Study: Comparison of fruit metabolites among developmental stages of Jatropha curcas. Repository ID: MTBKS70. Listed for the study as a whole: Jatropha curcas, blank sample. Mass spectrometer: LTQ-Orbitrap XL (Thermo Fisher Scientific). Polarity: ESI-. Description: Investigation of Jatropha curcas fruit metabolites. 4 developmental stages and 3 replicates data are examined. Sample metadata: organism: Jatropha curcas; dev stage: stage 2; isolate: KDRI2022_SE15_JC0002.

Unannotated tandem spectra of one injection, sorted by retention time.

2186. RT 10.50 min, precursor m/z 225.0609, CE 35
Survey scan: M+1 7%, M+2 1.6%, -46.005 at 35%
178.949[100]

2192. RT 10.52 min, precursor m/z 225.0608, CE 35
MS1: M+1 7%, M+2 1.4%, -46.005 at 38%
178.954[100]

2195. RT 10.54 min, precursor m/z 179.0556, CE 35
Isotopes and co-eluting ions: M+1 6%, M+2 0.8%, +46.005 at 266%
71.005[5] / 87.060[6] / 89.079[34] / 101.019[8] / 113.083[11] / 115.031[2] / 117.076[8] / 119.036[20] / 125.140[3] / 130.977[7] / 135.040[7] / 141.034[4] / 143.044[32] / 149.052[10] / 159.119[6] / 161.081[100]

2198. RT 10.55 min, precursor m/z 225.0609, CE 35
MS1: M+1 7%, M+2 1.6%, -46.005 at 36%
178.966[100]

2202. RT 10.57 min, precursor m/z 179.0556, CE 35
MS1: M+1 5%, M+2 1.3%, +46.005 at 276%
59.017[2] / 71.033[5] / 86.920[6] / 89.026[31] / 99.081[2] / 101.104[6] / 106.894[2] / 113.065[7] / 117.139[4] / 119.000[13] / 125.094[3] / 131.044[11] / 135.075[11] / 141.107[5] / 143.073[32] / 149.120[7] / 159.053[3] / 160.938[100]

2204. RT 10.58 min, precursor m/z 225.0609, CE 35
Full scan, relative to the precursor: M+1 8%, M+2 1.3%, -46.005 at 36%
178.982[100]

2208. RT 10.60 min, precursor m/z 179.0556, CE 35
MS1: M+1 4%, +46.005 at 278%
59.080[2] / 87.107[7] / 88.966[40] / 101.038[4] / 107.033[1] / 112.907[4] / 116.970[7] / 119.109[23] / 125.112[6] / 130.872[10] / 135.040[7] / 140.966[3] / 143.102[32] / 148.906[6] / 159.026[7] / 161.097[100]

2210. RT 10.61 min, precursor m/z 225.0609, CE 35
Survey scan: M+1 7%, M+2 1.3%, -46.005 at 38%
178.970[100]

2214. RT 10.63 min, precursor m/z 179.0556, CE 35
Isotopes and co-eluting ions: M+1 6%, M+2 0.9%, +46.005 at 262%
71.045[6] / 85.003[1] / 87.047[10] / 88.957[36] / 98.918[1] / 101.079[5] / 112.995[6] / 117.086[6] / 119.033[22] / 125.105[5] / 131.077[12] / 135.087[11] / 141.135[4] / 143.079[49] / 149.008[6] / 158.998[6] / 161.065[100]

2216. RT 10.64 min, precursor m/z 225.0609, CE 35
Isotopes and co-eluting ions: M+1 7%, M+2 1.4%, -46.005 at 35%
178.980[100]

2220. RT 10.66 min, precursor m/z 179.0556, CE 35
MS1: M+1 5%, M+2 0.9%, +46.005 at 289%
87.106[10] / 88.935[46] / 98.952[2] / 107.067[4] / 115.104[2] / 117.089[6] / 119.048[22] / 125.146[4] / 131.006[11] / 134.993[6] / 140.999[4] / 143.111[34] / 148.979[7] / 159.040[5] / 161.047[100]

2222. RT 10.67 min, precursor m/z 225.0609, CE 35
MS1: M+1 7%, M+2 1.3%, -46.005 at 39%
178.979[100]

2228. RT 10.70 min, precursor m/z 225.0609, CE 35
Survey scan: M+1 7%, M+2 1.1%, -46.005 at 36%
179.005[100]

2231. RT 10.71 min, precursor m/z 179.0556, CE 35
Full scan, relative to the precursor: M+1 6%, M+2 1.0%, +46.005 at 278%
58.992[1] / 71.093[1] / 86.958[9] / 88.982[32] / 98.974[1] / 101.087[5] / 113.028[10] / 117.080[5] / 118.976[17] / 125.054[4] / 130.858[8] / 135.006[8] / 141.174[4] / 142.973[31] / 148.865[7] / 159.077[10] / 161.034[100]

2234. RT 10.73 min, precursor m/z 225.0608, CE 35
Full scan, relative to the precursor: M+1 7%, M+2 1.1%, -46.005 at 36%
178.993[100]

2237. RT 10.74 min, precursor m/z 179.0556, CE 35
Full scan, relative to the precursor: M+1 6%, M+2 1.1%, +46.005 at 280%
59.013[2] / 71.077[3] / 87.023[9] / 88.968[32] / 99.016[1] / 101.020[8] / 105.120[1] / 113.100[10] / 117.097[6] / 118.932[15] / 125.090[5] / 131.079[10] / 134.925[9] / 140.961[3] / 143.017[40] / 149.107[8] / 159.096[9] / 161.049[100]

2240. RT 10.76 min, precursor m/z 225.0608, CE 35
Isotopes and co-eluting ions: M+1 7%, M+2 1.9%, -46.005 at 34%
178.959[100]

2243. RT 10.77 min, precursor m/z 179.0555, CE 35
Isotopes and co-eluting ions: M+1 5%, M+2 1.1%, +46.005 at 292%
59.036[2] / 84.868[1] / 86.956[8] / 88.969[38] / 101.069[11] / 113.099[6] / 117.089[4] / 119.030[21] / 131.065[11] / 135.036[5] / 141.086[3] / 143.125[42] / 149.005[6] / 151.023[1] / 159.043[4] / 161.058[100]

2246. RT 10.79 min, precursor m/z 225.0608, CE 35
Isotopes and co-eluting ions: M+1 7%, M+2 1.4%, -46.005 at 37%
179.033[100]

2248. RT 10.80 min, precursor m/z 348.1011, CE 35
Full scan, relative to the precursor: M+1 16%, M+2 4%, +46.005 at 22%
207.115[100] / 304.041[87]

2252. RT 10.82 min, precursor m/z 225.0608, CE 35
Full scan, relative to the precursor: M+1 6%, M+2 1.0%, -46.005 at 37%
179.006[100]

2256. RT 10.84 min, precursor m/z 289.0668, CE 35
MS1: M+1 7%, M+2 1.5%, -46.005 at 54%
243.068[100]

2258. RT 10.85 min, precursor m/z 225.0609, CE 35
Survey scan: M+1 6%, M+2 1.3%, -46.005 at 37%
179.036[100]

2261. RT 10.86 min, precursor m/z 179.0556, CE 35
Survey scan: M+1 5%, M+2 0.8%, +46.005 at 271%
59.038[3] / 71.043[5] / 87.112[10] / 88.981[41] / 101.090[6] / 113.085[12] / 117.113[6] / 119.012[21] / 125.022[4] / 129.135[2] / 131.021[13] / 135.044[7] / 140.983[3] / 143.023[35] / 149.034[5] / 159.103[6] / 161.104[100]

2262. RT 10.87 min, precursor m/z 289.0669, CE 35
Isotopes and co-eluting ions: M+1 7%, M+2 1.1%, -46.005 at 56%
243.034[100]

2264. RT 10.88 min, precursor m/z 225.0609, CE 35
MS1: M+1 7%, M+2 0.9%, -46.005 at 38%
179.000[100]

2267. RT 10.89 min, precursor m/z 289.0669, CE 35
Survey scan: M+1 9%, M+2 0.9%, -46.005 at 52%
243.036[100]

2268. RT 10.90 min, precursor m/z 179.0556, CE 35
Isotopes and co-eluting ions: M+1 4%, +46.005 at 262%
70.971[2] / 87.060[8] / 89.046[30] / 98.884[2] / 100.900[5] / 113.087[7] / 117.094[6] / 119.001[15] / 125.136[2] / 131.018[9] / 135.101[9] / 140.991[3] / 143.068[36] / 148.974[5] / 159.156[8] / 161.036[100]

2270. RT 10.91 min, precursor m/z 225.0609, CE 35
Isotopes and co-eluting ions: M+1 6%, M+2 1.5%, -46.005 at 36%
178.948[100]

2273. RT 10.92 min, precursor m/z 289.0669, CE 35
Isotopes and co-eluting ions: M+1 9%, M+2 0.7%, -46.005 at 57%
243.046[100]
